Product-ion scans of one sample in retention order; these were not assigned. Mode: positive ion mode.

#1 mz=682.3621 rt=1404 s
#m/e  norm. int.
581.2433  1000
637.3059  560
525.1794  160
393.0866  32

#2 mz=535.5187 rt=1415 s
#m/e  norm. int.
280.2001  1000
256.2302  153
279.2268  113
263.1820  88
517.4194  76
278.1868  63
475.3816  41
245.1835  33
519.2372  31

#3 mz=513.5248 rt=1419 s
#m/e  norm. int.
257.2674  1000
258.2704  562
256.2640  467
477.4564  45
201.9079  42
129.0453  35
155.1937  34

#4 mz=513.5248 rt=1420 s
#m/e  norm. int.
257.2308  1000
258.2371  538
256.2272  507

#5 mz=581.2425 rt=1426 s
#m/e  norm. int.
525.1806  1000
581.2437  986
393.0872  422
337.0244  273
469.1180  225
239.0473  58
147.1172  46
295.1102  32

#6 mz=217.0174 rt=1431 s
#m/e  norm. int.
157.0705  1000
198.9890  839
173.0311  627
155.0586  507
147.1897  217
175.9707  169
161.1465  159
133.1244  140
175.0825  138
111.0517  80

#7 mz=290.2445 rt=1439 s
#m/e  norm. int.
272.2632  1000
271.2973  427
273.1270  283
227.1823  166
149.1100  155
192.1972  126
178.1706  118
177.2053  118
206.1450  101
135.1013  89

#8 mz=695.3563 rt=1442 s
#m/e  norm. int.
677.6417  1000
440.2768  489
635.5754  465
610.3391  439
676.8126  375
659.5875  339
678.8154  326
636.6239  311
599.6035  250
686.0389  243

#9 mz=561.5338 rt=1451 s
#m/e  norm. int.
543.6747  1000
544.6051  682
294.2521  572
503.3539  330
282.1904  316
501.3271  251
280.2483  240
306.2572  237
341.2615  215
268.2655  169

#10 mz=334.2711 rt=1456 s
#m/e  norm. int.
304.2614  1000
334.2714  188
316.2994  109
222.1861  41
166.1222  40

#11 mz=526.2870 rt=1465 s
#m/e  norm. int.
465.2354  1000
167.9799  264
526.2876  224
470.1209  70
483.2466  51
185.9902  43

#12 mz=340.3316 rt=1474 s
#m/e  norm. int.
312.3077  1000
267.2417  989
322.3197  783
298.3376  396
280.2484  315
323.2876  304
186.0367  192
171.9567  149
270.1677  126
291.2185  118

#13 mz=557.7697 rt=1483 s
#m/e  norm. int.
539.5215  1000
540.4067  708
497.4804  529
417.4676  359
411.4407  269
522.5184  245
483.4122  220
515.3786  216
498.4825  213
416.7136  185

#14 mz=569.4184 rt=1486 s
#m/e  norm. int.
288.3049  1000
551.3815  290
552.4136  82
509.4601  82
428.7310  69
285.3313  60
311.3331  47
495.4649  45
533.5658  43
429.4756  36

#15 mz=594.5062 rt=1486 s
#m/e  norm. int.
313.2364  1000
346.2086  904
344.1934  426
282.2796  313
263.2375  210
280.2640  169
245.2270  93
264.1813  87
362.2037  86
265.2532  71

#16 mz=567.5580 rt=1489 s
#m/e  norm. int.
284.2443  1000
285.2296  661
283.2361  636
286.2555  210
282.2338  191
567.5588  73
267.2035  67
549.5792  51

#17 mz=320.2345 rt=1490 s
#m/e  norm. int.
303.2284  1000
302.2994  825
260.1687  276
151.1241  260
274.2321  210
262.1331  193
95.0659  193
285.3467  188
245.1953  165
250.1986  161

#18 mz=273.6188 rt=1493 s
#m/e  norm. int.
255.1756  1000
257.2289  560
231.1749  395
256.2179  307
189.1725  223
199.1373  189
217.2669  146
159.0552  102
219.1140  95
215.2235  93

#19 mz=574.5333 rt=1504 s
#m/e  norm. int.
433.9000  1000
293.2644  645
434.4016  580
293.7656  231
302.2693  73

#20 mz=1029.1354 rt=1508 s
#m/e  norm. int.
968.5397  1000
1010.9319  970
689.2548  751
996.5312  642
1011.6707  641
717.7184  634
943.8218  562
1015.5464  551
745.6252  522
535.8289  487

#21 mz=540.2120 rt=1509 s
#m/e  norm. int.
522.3956  1000
523.3458  376
341.4035  159
521.5178  123
421.3335  121
504.2918  114
480.3776  107
479.5248  72
270.2117  70
259.1227  70

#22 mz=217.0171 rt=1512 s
#m/e  norm. int.
157.0196  1000
199.1092  739
173.0277  698
155.0392  452
175.9433  219
189.1168  215
175.0827  181
129.0494  142
115.0822  138
134.9495  128

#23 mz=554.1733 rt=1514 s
#m/e  norm. int.
537.4483  1000
536.4673  182
284.2582  140
283.2360  118
271.2339  85
535.7926  76
272.2192  64
282.3421  52
270.2960  41
285.3234  36

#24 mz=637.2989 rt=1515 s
#m/e  norm. int.
581.2431  1000
525.1802  518
393.0869  275
337.0241  155
469.1173  85
637.3058  70

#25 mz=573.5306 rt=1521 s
#m/e  norm. int.
304.2078  1000
556.5164  862
555.4143  713
434.0080  566
292.2771  363
513.2086  195
485.3210  191
514.4504  184
515.4700  180
488.2463  112

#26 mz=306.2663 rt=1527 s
#m/e  norm. int.
306.2669  1000
288.2414  13
135.0116  12
277.7798  12
239.1196  12
159.8452  12
168.9887  12
285.0147  12
235.0798  11
253.7142  11

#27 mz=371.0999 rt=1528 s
#m/e  norm. int.
285.0100  1000
266.9992  578
195.0363  500
355.0703  202
116.9681  192
281.0517  152
310.3105  126
299.0619  95
335.2014  95
149.0451  77

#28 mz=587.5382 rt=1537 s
#m/e  norm. int.
531.2906  1000
569.4427  505
532.3029  411
570.4606  336
446.0134  238
306.2306  211
530.3671  163
452.5201  141
551.4188  134
499.5620  118

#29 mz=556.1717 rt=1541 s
#m/e  norm. int.
538.4434  1000
539.4581  589
513.4227  427
537.4489  243
415.0244  209
547.5910  150
496.3555  140
495.1309  139
424.3171  107
481.4287  100

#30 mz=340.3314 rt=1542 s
#m/e  norm. int.
322.3677  1000
309.2779  264
323.3581  161
171.9901  146
269.2108  128
266.2277  106
186.0195  99
298.1563  96
284.2609  94
280.2895  93

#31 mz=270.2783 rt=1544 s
#m/e  norm. int.
88.0343  1000
102.0398  907
252.1495  369
116.0344  293
253.2026  284
186.1901  255
254.3051  246
214.1731  240
251.1894  167
163.1188  133

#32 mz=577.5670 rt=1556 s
#m/e  norm. int.
95.0849  1000
109.1006  767
133.0865  766
123.1173  747
97.1013  550
265.2540  547
135.1163  538
149.1330  474
559.0538  436
270.8765  428

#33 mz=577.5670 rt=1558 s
#m/e  norm. int.
296.3086  1000
559.5737  492
560.5997  332
517.4682  295
308.3737  178
569.0070  148
265.2377  92
518.4619  90
519.5281  90
493.2407  81

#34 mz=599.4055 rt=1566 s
#m/e  norm. int.
220.1779  1000
219.1745  847
221.1808  424

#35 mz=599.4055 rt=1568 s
#m/e  norm. int.
220.0934  1000
219.0816  899
221.0977  365
582.1606  354
526.3733  60
525.5487  51
204.1632  33
580.9155  30

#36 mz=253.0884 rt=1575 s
#m/e  norm. int.
235.1293  1000
194.9951  643
211.0703  469
192.9608  354
236.1532  344
59.0859  290
196.1688  151
217.1850  144
207.2455  116
109.1314  78

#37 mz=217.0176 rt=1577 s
#m/e  norm. int.
157.0187  1000
173.0563  692
155.0567  639
199.0217  620
175.0490  409
175.9610  337
161.0728  258
189.1131  135
147.1001  133
111.0283  126

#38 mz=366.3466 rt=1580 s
#m/e  norm. int.
348.3113  1000
349.3296  438
282.1999  140
338.4059  125
123.1294  124
308.3690  114
307.2974  113
268.2681  110
296.2619  106
310.3715  106

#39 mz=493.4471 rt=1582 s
#m/e  norm. int.
435.4438  1000
475.4574  834
421.4839  172
476.4339  130
433.2755  92
457.7378  59
447.4573  42
381.3943  40
439.3310  34
434.2478  31

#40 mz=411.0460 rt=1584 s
#m/e  norm. int.
216.9337  1000
393.2562  234
326.2150  134
392.3362  108
351.2781  92
289.2274  68
369.2280  59
375.2632  36

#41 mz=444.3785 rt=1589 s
#m/e  norm. int.
311.3379  1000
426.3130  603
427.3901  372
176.9460  355
384.3524  252
401.2835  71
429.2606  69
312.3841  68
386.4569  59
402.2707  57

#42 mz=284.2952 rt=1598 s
#m/e  norm. int.
266.2601  1000
267.2339  967
248.2435  538
249.2561  501
247.2404  71
150.0838  42
199.1456  41
213.1808  39
164.1350  38
143.0810  37

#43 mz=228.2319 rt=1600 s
#m/e  norm. int.
211.1387  1000
193.1280  856
175.1353  377
210.1498  174
151.0803  40
97.0420  38

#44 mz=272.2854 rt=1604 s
#m/e  norm. int.
272.2855  1000
102.0910  7
103.0948  7

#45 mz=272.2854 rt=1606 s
#m/e  norm. int.
255.2134  1000
254.1977  692
226.2705  125
230.2112  108
190.0440  107
191.2105  87
129.0148  86
212.0829  74
195.1801  58
203.2493  52

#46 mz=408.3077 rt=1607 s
#m/e  norm. int.
221.1524  1000
250.1671  898
266.1874  784
390.2733  692
362.3661  643
391.3935  547
363.4089  310
249.2458  255
348.3086  240
222.1544  214

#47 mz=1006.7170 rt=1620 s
#m/e  norm. int.
277.1197  1000
295.1479  989
641.4517  954
291.1022  770
645.5645  507
351.2892  495
627.5696  426
535.4607  415
533.4324  389
989.7331  386

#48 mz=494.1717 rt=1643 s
#m/e  norm. int.
476.3871  1000
475.4796  845
340.4149  151
449.4146  124
436.1935  109
450.4820  97
339.4069  83
434.4609  81
451.4050  80
459.5135  79

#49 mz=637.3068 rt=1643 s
#m/e  norm. int.
637.3003  1000
581.2376  529
353.1881  154
525.1778  141
393.0868  83
133.0862  42
337.0241  22
177.1124  20
469.1170  16

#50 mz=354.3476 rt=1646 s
#m/e  norm. int.
336.3234  1000
102.9945  750
337.3588  703
175.0608  510
266.9776  252
285.0103  142
318.2798  114
294.2316  72
326.2798  68
295.2786  59

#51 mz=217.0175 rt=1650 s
#m/e  norm. int.
157.0154  1000
198.9740  967
155.0010  468
173.0429  439
175.0405  251
175.9987  202
189.1105  119
161.1498  101
129.0326  89
95.1270  87

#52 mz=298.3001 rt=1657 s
#m/e  norm. int.
281.2764  1000
263.2540  511
280.2755  109
261.2881  35
242.2423  34

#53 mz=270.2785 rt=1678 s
#m/e  norm. int.
228.1496  1000
252.1653  619
253.2159  351
234.2412  318
85.0712  294
172.1157  234
186.1664  218
214.2012  208
158.1409  205
56.9210  156

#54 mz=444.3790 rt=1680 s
#m/e  norm. int.
300.3260  1000
426.4296  604
109.1010  354
311.2951  258
296.3319  250
325.3086  106
128.9534  90
341.0282  74
276.1329  66
316.9854  64

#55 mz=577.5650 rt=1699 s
#m/e  norm. int.
282.2501  1000
296.2701  866
577.5607  145
559.4958  96
265.2007  81
560.4664  57
279.2500  47
517.3358  36

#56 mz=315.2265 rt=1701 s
#m/e  norm. int.
297.3091  1000
116.9886  365
298.3105  281
257.1414  158
217.2267  111
269.2280  89
259.2717  86
231.2047  86
189.2344  85
274.1371  74

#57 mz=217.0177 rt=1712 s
#m/e  norm. int.
157.1159  1000
199.0667  845
173.1329  686
155.0768  514
189.1031  228
175.0785  217
175.9564  176
129.0495  112
115.0427  104
159.0969  90

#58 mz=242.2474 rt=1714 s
#m/e  norm. int.
225.1157  1000
224.1518  997
182.0185  429
184.9719  266
207.1992  242
200.1421  240
242.2480  214
183.0870  202
200.8690  137
184.1367  127

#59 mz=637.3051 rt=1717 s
#m/e  norm. int.
581.2429  1000
637.3044  273
525.1799  228
393.0874  63

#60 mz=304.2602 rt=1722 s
#m/e  norm. int.
286.2067  1000
287.2804  737
262.9494  396
244.0939  253
262.1203  209
244.8805  180
204.8452  155
178.1326  151
248.1329  131
193.1966  124

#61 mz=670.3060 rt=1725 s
#m/e  norm. int.
653.2883  1000
614.3934  157
612.3878  42
585.3459  36

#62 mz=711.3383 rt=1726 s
#m/e  norm. int.
653.4826  1000
369.2351  282
652.7207  155
651.5902  109
638.4992  102
447.2352  96
533.5989  87
411.3884  73
664.7572  61
509.5200  61

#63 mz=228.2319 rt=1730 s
#m/e  norm. int.
210.1848  1000
128.1174  524
211.2316  500
102.1191  348
168.1991  338
193.2389  328
88.0166  231
186.2158  185
175.2166  133
182.1751  128

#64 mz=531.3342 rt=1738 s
#m/e  norm. int.
513.3912  1000
514.4818  355
250.2990  318
446.4467  255
522.7394  225
471.2550  200
473.4468  148
485.1971  116
490.3258  103
468.2514  100

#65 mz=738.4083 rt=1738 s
#m/e  norm. int.
738.4086  1000
548.2737  202
213.1252  116
191.1429  16
184.0736  10
530.2653  9

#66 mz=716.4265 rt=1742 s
#m/e  norm. int.
410.1367  1000
207.0449  556
548.3482  356
660.3452  322
698.5826  171
604.3647  164
191.0518  108
699.6032  99
547.5731  67
508.3787  56

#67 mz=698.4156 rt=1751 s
#m/e  norm. int.
642.3522  1000
508.2875  318
452.2348  234
586.2958  90
191.1256  57
643.0679  47
600.6182  40
681.6439  39

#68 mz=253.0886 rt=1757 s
#m/e  norm. int.
235.2157  1000
211.0218  891
195.0395  840
192.9629  437
196.1737  240
123.0321  138
138.1154  132
169.0671  108
95.1111  83
137.1167  76

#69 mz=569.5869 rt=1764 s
#m/e  norm. int.
285.2982  1000
284.2949  571
286.3015  550
128.9537  39
164.9203  35

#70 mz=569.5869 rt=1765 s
#m/e  norm. int.
285.2726  1000
286.2493  543
284.2974  524

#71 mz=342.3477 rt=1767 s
#m/e  norm. int.
324.3261  1000
282.3156  949
300.3258  62
298.3103  54
325.9862  50

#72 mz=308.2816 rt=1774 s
#m/e  norm. int.
290.1757  1000
164.1100  379
283.2739  341
149.9394  337
280.2770  337
292.7801  331

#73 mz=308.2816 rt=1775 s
#m/e  norm. int.
291.2503  1000
290.2704  562
273.2304  351
266.9719  109
248.1315  87
250.0923  71
224.2292  62
149.0607  53
207.1461  49
139.1245  48

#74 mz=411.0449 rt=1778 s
#m/e  norm. int.
216.9921  1000
393.3129  159
338.3637  142
392.4444  65
350.3225  57
328.3827  49
337.2911  42
320.3955  37
339.4114  31
351.3916  31

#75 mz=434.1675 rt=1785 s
#m/e  norm. int.
237.0795  1000
98.9839  138
163.0606  110
128.9533  98
123.1166  42
328.2575  42
109.1009  40
416.4174  40
240.0002  36
287.0416  34

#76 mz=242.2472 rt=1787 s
#m/e  norm. int.
224.1075  1000
225.1862  739
182.0714  274
200.0517  200
207.2132  199
183.0763  134
186.2164  110
137.1109  107
88.0370  99
102.0530  95

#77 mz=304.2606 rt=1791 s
#m/e  norm. int.
286.2029  1000
287.3321  937
244.0632  478
177.9712  462
247.1471  259
204.1383  257
189.0967  249
261.1360  233
164.9529  218
163.0648  218

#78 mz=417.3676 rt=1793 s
#m/e  norm. int.
399.3850  1000
361.2939  688
400.3427  435
357.3017  164
153.1231  152
381.3053  142
343.2935  121
319.3204  96
297.2238  90
375.3434  88

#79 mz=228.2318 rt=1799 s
#m/e  norm. int.
211.1844  1000
210.1951  468
192.1806  420
88.1175  300
168.1150  300
186.1549  227
170.1429  220
116.0598  170
193.1653  163
128.0957  160

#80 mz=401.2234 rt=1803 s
#m/e  norm. int.
345.1848  1000
383.3651  150
346.2276  130
311.3643  74
384.3967  39
392.8525  32

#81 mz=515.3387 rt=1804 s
#m/e  norm. int.
459.2662  1000
441.2560  305
403.2034  181
286.7815  35
391.9165  32
180.0813  32

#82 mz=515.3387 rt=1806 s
#m/e  norm. int.
459.3137  1000
497.4236  472
441.3853  258
430.3297  52
403.3022  49
417.3245  46
498.4488  43
496.3399  39
443.4022  38
375.2511  35

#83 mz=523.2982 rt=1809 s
#m/e  norm. int.
401.2309  1000
325.1787  488
116.9918  177
221.1071  126
505.4438  118
193.0499  110
309.2560  95
297.1295  41

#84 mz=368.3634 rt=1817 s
#m/e  norm. int.
340.4087  1000
350.3622  494
351.3151  141
308.2878  62
309.2137  44
341.4000  40
327.2300  39
310.3711  38
326.3538  35
287.0201  32

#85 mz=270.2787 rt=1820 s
#m/e  norm. int.
253.2344  1000
252.2216  935
235.1786  408
210.1899  180
207.0840  136
228.1121  119
253.8629  117
175.1702  99
123.1000  99
227.2288  94

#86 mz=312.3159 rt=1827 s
#m/e  norm. int.
295.2758  1000
294.2969  746
277.2472  498
276.2443  416
275.2429  61
213.1632  47
293.2668  37
241.2263  34
164.0912  34
227.1541  31

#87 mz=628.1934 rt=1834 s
#m/e  norm. int.
371.2193  1000
593.1478  401
445.1341  364
223.0944  324
341.3351  298
611.4420  238
610.5160  230
355.1517  181
569.4496  163
543.0955  136

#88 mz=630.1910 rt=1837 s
#m/e  norm. int.
612.5164  1000
373.1293  538
570.3352  519
371.0800  515
595.1872  438
545.7645  431
447.1865  426
613.5920  353
588.9188  313
372.1364  293

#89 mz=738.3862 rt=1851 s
#m/e  norm. int.
695.4825  1000
548.3291  717
720.7617  188
694.4767  97
546.4730  64
679.8836  60
549.3898  48
696.5937  46
681.0352  43
723.3554  41

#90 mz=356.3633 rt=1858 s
#m/e  norm. int.
286.0100  1000
267.9995  621
285.0101  599
287.0069  473
268.9963  365
266.9998  270
295.2989  269
338.3421  238
128.9543  124
310.3121  78

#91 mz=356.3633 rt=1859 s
#m/e  norm. int.
338.3599  1000
267.9979  788
269.0510  475
339.3537  386
266.9328  353
286.0633  182
287.0553  165
297.8011  120
285.1866  112
104.0935  95

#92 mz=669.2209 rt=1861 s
#m/e  norm. int.
651.5049  1000
652.3735  312
295.3587  275
571.5880  254
609.5500  236
613.1922  233
637.5176  207
593.4634  187
584.3666  180
610.6029  167

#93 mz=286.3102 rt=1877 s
#m/e  norm. int.
286.3109  1000
268.3004  94
128.9537  5

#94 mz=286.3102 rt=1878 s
#m/e  norm. int.
268.3297  1000
269.3079  589
177.1487  149
244.1425  87
226.2755  79
105.0075  75
205.1975  69
128.8880  63
258.3078  58
225.0908  52

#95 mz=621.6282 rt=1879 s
#m/e  norm. int.
312.3533  1000
310.3515  640
604.5605  347
603.5361  320
561.3159  130
605.5210  122
537.4901  85
613.3630  79
311.3470  68
578.0067  65

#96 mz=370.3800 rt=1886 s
#m/e  norm. int.
195.0363  1000
340.3578  686
116.9681  237
324.3262  145
322.3476  67
268.9502  65
325.3304  61
298.2463  46
310.9973  41
116.1071  37

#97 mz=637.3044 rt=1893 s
#m/e  norm. int.
581.2431  1000
525.1797  355
393.0872  154
637.3045  133
337.0246  71
469.1187  46

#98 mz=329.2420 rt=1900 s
#m/e  norm. int.
311.2443  1000
252.9717  587
255.2236  384
299.3122  279
251.0045  268
273.2130  202
209.1638  179
197.0838  179
136.9898  122
217.2147  119

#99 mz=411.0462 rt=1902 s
#m/e  norm. int.
217.0183  1000
329.2431  502
104.9922  50

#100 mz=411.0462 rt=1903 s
#m/e  norm. int.
216.9495  1000
329.2555  584
393.2548  117
392.4229  70
351.3136  51

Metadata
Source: Homo sapiens
Instrument: LTQ Orbitrap Velos
Study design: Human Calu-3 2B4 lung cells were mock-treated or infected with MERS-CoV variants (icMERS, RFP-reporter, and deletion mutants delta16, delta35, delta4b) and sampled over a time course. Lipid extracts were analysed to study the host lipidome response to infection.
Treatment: MERS-CoV delta16 mutant infection
Material: Calu-3 2B4 cells
Method: lipidomics, positive mode
Time: 12 hours
Project: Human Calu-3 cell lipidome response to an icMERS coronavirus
